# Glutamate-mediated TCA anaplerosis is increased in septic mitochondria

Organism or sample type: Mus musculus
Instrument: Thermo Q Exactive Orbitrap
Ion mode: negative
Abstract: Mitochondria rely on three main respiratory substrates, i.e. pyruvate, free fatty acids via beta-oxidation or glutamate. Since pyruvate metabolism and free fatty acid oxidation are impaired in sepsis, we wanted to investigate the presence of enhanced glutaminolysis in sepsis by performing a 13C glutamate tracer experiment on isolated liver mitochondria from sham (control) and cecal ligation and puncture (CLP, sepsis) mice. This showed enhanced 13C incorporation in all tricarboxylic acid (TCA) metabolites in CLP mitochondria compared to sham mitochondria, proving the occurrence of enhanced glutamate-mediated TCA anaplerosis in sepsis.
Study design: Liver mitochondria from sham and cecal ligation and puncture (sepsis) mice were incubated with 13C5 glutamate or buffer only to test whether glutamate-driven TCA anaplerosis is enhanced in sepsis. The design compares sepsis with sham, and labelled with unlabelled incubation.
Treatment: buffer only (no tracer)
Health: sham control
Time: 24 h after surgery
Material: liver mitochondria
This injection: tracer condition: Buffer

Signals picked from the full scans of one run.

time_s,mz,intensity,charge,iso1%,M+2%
698,103.039,2.3e5,-,-,-
700,126.905,4.3e6,-,-,-
700,199.059,4.6e5,-,-,-
700,296.185,4.3e5,1,20,-
702,119.035,5.8e5,-,-,-
703,131.035,9.5e5,1,5,-
704,126.905,4.2e6,-,-,-
704,99.009,1.7e6,1,4,-
704,110.976,1.2e6,-,-,-
704,213.039,1.1e6,1,7,-
704,281.113,4.5e5,1,12,-
704,341.134,2.0e5,-,-,-
707,261.129,2.5e6,1,12,-
708,189.035,4.2e5,-,-,-
709,115.921,2.9e6,-,-,-
712,117.056,2.7e6,-,-,-
714,116.921,3.7e5,-,-,-
714,332.163,2.9e5,1,18,-
715,115.921,3.3e6,-,-,-
715,126.905,3.2e6,-,-,-
717,263.013,2.6e5,-,-,-
717,200.166,3.0e5,-,-,-
718,121.030,1.7e6,-,-,-
718,119.035,4.8e5,-,-,-
720,181.010,4.2e5,-,-,-
722,218.104,2.0e6,-,-,-
723,335.066,2.4e5,1,14,-
724,122.025,1.6e6,-,-,-
724,98.972,3.3e5,-,-,-
724,137.025,2.9e5,-,-,-
727,115.921,2.7e6,-,-,-
728,212.076,4.9e6,-,-,-
728,218.104,4.0e6,1,9,1
728,300.107,3.3e5,1,14,-
728,246.982,2.5e5,-,-,-
729,352.160,2.6e5,-,-,-
730,115.921,4.0e6,-,-,-
730,96.977,4.5e5,-,-,-
730,119.035,4.3e5,-,-,-
730,129.056,1.3e6,1,7,-
